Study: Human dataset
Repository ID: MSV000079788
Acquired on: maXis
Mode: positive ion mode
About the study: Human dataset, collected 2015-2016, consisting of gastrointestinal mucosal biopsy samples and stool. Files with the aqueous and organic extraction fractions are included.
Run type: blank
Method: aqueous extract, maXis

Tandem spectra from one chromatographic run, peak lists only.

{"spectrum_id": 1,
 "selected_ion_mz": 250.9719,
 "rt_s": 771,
 "mz": [52.897, 93.069, 113.963, 115.959, 116.959, 133.970, 135.041, 151.989, 178.022, 184.026, 184.949, 185.928, 190.829, 197.906, 203.940, 207.889, 208.876, 233.155],
 "intensity": [9, 8, 13, 100, 14, 13, 8, 9, 9, 8, 9, 12, 9, 9, 9, 9, 8, 8]}

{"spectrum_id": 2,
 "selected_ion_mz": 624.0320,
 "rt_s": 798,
 "mz": [125.992, 289.941, 331.953, 333.946, 351.959, 393.969, 413.976, 415.973, 455.986, 457.983, 475.993, 477.989, 540.005, 541.010, 558.017, 622.029, 624.031],
 "intensity": [1, 2, 2, 1, 2, 3, 2, 2, 2, 1, 4, 6, 12, 1, 4, 100, 2]}

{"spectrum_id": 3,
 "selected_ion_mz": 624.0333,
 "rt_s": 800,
 "mz": [331.953, 333.948, 351.959, 393.969, 395.968, 413.977, 415.971, 455.988, 475.993, 477.989, 540.006, 541.007, 558.017, 622.029, 624.030],
 "intensity": [2, 1, 1, 4, 1, 2, 2, 3, 3, 5, 14, 2, 5, 100, 2]}

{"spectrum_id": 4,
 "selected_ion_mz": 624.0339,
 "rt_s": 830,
 "mz": [269.936, 287.948, 289.943, 290.926, 331.955, 351.959, 393.971, 413.978, 415.973, 455.986, 457.986, 475.992, 477.989, 540.006, 541.009, 558.015, 622.030, 624.032],
 "intensity": [1, 1, 1, 1, 3, 2, 3, 2, 3, 3, 1, 4, 7, 15, 2, 5, 100, 3]}

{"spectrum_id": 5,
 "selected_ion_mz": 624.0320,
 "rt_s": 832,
 "mz": [289.943, 290.927, 331.954, 333.949, 351.960, 393.968, 395.965, 413.976, 415.973, 455.988, 457.981, 475.993, 477.989, 540.005, 541.007, 558.017, 622.030, 624.036],
 "intensity": [2, 1, 2, 1, 2, 4, 2, 3, 2, 4, 2, 4, 8, 13, 2, 4, 100, 3]}

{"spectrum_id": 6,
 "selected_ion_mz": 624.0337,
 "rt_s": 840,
 "mz": [269.935, 289.942, 290.927, 331.952, 351.959, 393.969, 413.975, 415.972, 455.987, 457.982, 475.995, 477.990, 478.989, 540.005, 541.006, 558.016, 622.029, 624.034],
 "intensity": [2, 1, 1, 2, 1, 4, 4, 2, 3, 1, 4, 7, 2, 12, 2, 6, 100, 2]}

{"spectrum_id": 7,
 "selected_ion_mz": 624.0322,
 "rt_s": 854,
 "mz": [245.939, 269.935, 289.945, 331.953, 351.957, 352.941, 373.963, 393.970, 413.977, 415.973, 455.988, 475.991, 477.990, 540.005, 541.006, 558.016, 622.029, 624.033],
 "intensity": [1, 1, 2, 2, 2, 1, 1, 4, 3, 3, 4, 4, 7, 15, 3, 5, 100, 3]}

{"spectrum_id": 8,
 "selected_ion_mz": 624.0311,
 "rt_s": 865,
 "mz": [168.004, 245.937, 289.943, 291.938, 331.953, 351.959, 353.956, 393.971, 413.976, 415.973, 455.986, 475.995, 477.990, 540.006, 541.011, 558.017, 622.030, 624.033],
 "intensity": [2, 2, 2, 2, 3, 2, 1, 4, 3, 2, 3, 4, 7, 14, 2, 5, 100, 3]}

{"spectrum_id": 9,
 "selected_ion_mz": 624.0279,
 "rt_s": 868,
 "mz": [289.939, 290.925, 331.951, 333.949, 351.956, 352.938, 393.967, 413.973, 415.971, 455.982, 475.987, 477.986, 540.002, 541.004, 558.011, 622.025, 622.110, 624.028],
 "intensity": [1, 1, 3, 1, 1, 1, 3, 2, 2, 3, 4, 6, 14, 2, 5, 100, 1, 3]}

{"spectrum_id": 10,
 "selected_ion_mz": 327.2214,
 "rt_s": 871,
 "mz": [105.067, 106.045, 133.978, 149.019, 149.127, 150.021, 167.990, 173.986, 195.013, 212.999, 214.981, 222.864, 237.129, 243.211, 265.221, 283.192, 325.204, 327.220],
 "intensity": [10, 10, 9, 19, 12, 10, 10, 9, 11, 9, 9, 10, 8, 9, 10, 11, 17, 100]}

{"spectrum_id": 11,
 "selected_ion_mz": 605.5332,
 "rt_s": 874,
 "mz": [109.100, 135.115, 203.060, 245.233, 267.263, 293.135, 297.237, 301.132, 302.138, 314.220, 321.226, 325.210, 326.201, 327.220, 328.224, 403.007, 603.518, 605.535],
 "intensity": [4, 6, 4, 4, 6, 4, 6, 19, 6, 5, 5, 8, 4, 100, 23, 4, 9, 6]}

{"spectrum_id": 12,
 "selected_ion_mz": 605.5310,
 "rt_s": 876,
 "mz": [135.111, 177.128, 184.064, 227.181, 252.267, 282.980, 299.939, 301.135, 303.225, 305.250, 320.899, 321.226, 327.220, 328.222, 329.223, 567.334, 603.520, 605.533],
 "intensity": [6, 6, 5, 4, 4, 4, 3, 13, 4, 7, 4, 5, 100, 27, 6, 4, 7, 7]}

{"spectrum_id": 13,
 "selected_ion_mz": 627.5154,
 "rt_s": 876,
 "mz": [109.102, 133.099, 184.063, 301.133, 306.237, 321.231, 322.239, 323.209, 327.221, 328.223, 347.245, 349.240, 605.524, 624.012, 624.370, 625.008, 625.354, 627.523],
 "intensity": [5, 5, 7, 15, 8, 9, 6, 5, 100, 15, 7, 6, 6, 12, 10, 10, 6, 12]}

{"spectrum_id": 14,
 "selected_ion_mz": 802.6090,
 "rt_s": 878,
 "mz": [95.082, 97.098, 155.006, 184.068, 264.257, 265.245, 274.081, 308.280, 339.280, 605.533, 606.540, 606.573, 617.551, 619.551, 659.575, 661.593, 662.598, 663.595],
 "intensity": [7, 6, 7, 100, 12, 9, 9, 9, 15, 15, 7, 8, 12, 10, 26, 71, 45, 9]}

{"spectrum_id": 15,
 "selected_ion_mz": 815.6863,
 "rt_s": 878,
 "mz": [123.115, 124.998, 184.071, 185.074, 207.994, 264.266, 341.300, 352.278, 605.541, 627.524, 629.538, 630.544, 631.554, 632.557, 633.571, 634.573, 673.594, 815.683],
 "intensity": [2, 3, 100, 8, 7, 2, 2, 2, 2, 2, 11, 6, 10, 5, 5, 2, 2, 2]}

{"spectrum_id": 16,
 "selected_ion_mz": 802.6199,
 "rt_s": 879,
 "mz": [107.084, 184.071, 265.251, 308.290, 323.323, 328.068, 339.285, 367.311, 604.532, 605.543, 606.546, 617.536, 619.560, 659.587, 660.587, 661.601, 662.606, 663.613],
 "intensity": [6, 100, 8, 10, 8, 6, 11, 6, 7, 15, 9, 7, 17, 29, 11, 81, 51, 17]}

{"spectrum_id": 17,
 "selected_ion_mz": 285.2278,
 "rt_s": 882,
 "mz": [95.086, 105.075, 121.103, 133.105, 137.133, 145.105, 157.105, 159.081, 171.116, 177.132, 187.114, 191.145, 197.135, 201.130, 227.179, 242.173, 283.216, 285.227],
 "intensity": [11, 18, 11, 12, 10, 11, 11, 17, 9, 11, 9, 10, 11, 18, 9, 12, 9, 100]}

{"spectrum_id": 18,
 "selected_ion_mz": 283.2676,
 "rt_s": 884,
 "mz": [97.065, 107.086, 109.103, 121.100, 145.102, 159.078, 163.118, 171.081, 171.119, 187.113, 201.131, 210.884, 216.189, 225.171, 228.899, 233.903, 257.191, 281.181],
 "intensity": [45, 66, 83, 43, 100, 86, 48, 61, 44, 45, 69, 50, 45, 40, 49, 41, 40, 40]}

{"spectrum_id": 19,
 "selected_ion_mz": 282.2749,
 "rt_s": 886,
 "mz": [93.074, 97.029, 135.116, 145.065, 145.099, 149.020, 155.085, 157.096, 159.079, 159.118, 163.110, 172.085, 177.124, 197.133, 215.142, 215.890, 225.165, 228.147],
 "intensity": [33, 37, 46, 56, 79, 45, 82, 33, 41, 62, 46, 49, 100, 63, 52, 33, 44, 36]}

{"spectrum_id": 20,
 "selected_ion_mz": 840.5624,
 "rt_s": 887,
 "mz": [95.083, 119.086, 123.116, 155.005, 161.130, 184.071, 249.252, 267.269, 495.396, 577.511, 578.511, 579.523, 653.538, 654.536, 655.557, 656.557, 657.571, 659.584],
 "intensity": [10, 12, 10, 8, 7, 100, 7, 7, 8, 45, 30, 12, 18, 12, 75, 44, 26, 13]}

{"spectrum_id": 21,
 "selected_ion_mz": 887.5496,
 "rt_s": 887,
 "mz": [105.067, 133.102, 184.070, 185.132, 203.176, 283.016, 335.070, 341.301, 342.302, 344.261, 605.537, 625.514, 626.505, 627.527, 628.527, 629.541, 630.541, 887.545],
 "intensity": [9, 13, 10, 12, 17, 99, 8, 83, 22, 9, 16, 9, 10, 100, 51, 45, 15, 8]}

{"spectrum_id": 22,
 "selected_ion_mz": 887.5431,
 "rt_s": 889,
 "mz": [109.100, 163.144, 184.069, 203.174, 245.218, 267.263, 269.218, 283.012, 341.297, 342.303, 605.539, 606.540, 625.505, 626.518, 627.520, 628.523, 629.530, 630.548],
 "intensity": [10, 7, 20, 20, 7, 12, 7, 51, 63, 13, 11, 7, 7, 7, 100, 37, 29, 9]}

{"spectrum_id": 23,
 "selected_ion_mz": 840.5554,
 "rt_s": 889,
 "mz": [109.096, 124.997, 135.115, 184.070, 267.257, 341.298, 389.291, 577.508, 578.514, 579.517, 580.529, 653.529, 654.538, 655.550, 656.558, 657.561, 659.576, 698.589],
 "intensity": [9, 8, 10, 100, 10, 11, 9, 32, 35, 14, 8, 22, 9, 74, 27, 20, 8, 10]}

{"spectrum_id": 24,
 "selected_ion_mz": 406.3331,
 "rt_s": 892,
 "mz": [109.104, 125.004, 133.084, 149.024, 156.125, 163.119, 184.075, 185.075, 215.069, 259.210, 262.192, 264.272, 287.164, 307.134, 360.332, 361.330, 363.234, 406.336],
 "intensity": [11, 20, 12, 16, 12, 12, 100, 13, 14, 14, 13, 44, 12, 11, 33, 16, 11, 14]}

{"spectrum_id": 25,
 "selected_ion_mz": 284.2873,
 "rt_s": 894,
 "mz": [107.083, 121.097, 130.121, 133.097, 134.093, 135.077, 135.113, 145.094, 147.073, 147.111, 157.095, 159.112, 161.090, 189.122, 199.139, 213.159, 269.213, 284.286],
 "intensity": [26, 54, 25, 25, 29, 37, 39, 37, 30, 27, 44, 30, 58, 23, 33, 27, 31, 100]}

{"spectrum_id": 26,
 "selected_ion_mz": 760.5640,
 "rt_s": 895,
 "mz": [184.068, 184.112, 185.072, 186.072, 311.252, 313.260, 322.331, 339.282, 340.279, 341.292, 367.308, 395.341, 420.308, 422.319, 577.502, 620.589, 758.538, 760.555],
 "intensity": [100, 4, 12, 5, 5, 7, 3, 13, 6, 5, 6, 3, 5, 4, 13, 5, 6, 7]}

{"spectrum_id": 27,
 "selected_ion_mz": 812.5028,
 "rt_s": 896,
 "mz": [124.993, 135.109, 153.118, 184.065, 185.067, 207.989, 339.273, 341.288, 362.259, 363.275, 605.518, 606.518, 627.505, 628.508, 629.519, 630.521, 631.535, 812.506],
 "intensity": [3, 3, 2, 100, 4, 24, 5, 5, 2, 2, 5, 2, 7, 3, 13, 5, 6, 4]}

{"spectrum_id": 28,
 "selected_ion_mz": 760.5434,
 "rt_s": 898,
 "mz": [95.080, 184.063, 185.067, 239.224, 264.253, 313.248, 326.252, 339.271, 340.273, 367.301, 392.268, 420.296, 496.315, 577.488, 578.484, 618.559, 758.529, 760.537],
 "intensity": [3, 100, 14, 3, 6, 4, 4, 8, 3, 5, 4, 7, 4, 12, 7, 3, 4, 3]}

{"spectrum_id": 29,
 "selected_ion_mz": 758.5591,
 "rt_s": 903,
 "mz": [124.995, 135.114, 184.068, 185.070, 293.277, 308.279, 337.259, 338.270, 339.277, 340.289, 367.314, 368.314, 393.336, 394.153, 420.314, 577.500, 617.560, 618.559],
 "intensity": [5, 5, 100, 11, 3, 4, 5, 3, 15, 4, 3, 3, 2, 2, 4, 7, 5, 3]}

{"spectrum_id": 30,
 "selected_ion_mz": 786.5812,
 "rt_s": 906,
 "mz": [109.099, 135.115, 155.007, 184.070, 185.073, 265.246, 267.263, 337.271, 339.282, 340.284, 341.299, 352.279, 421.261, 603.522, 604.523, 605.538, 606.543, 647.584],
 "intensity": [4, 3, 4, 41, 4, 7, 7, 3, 11, 3, 5, 7, 3, 22, 8, 100, 7, 3]}
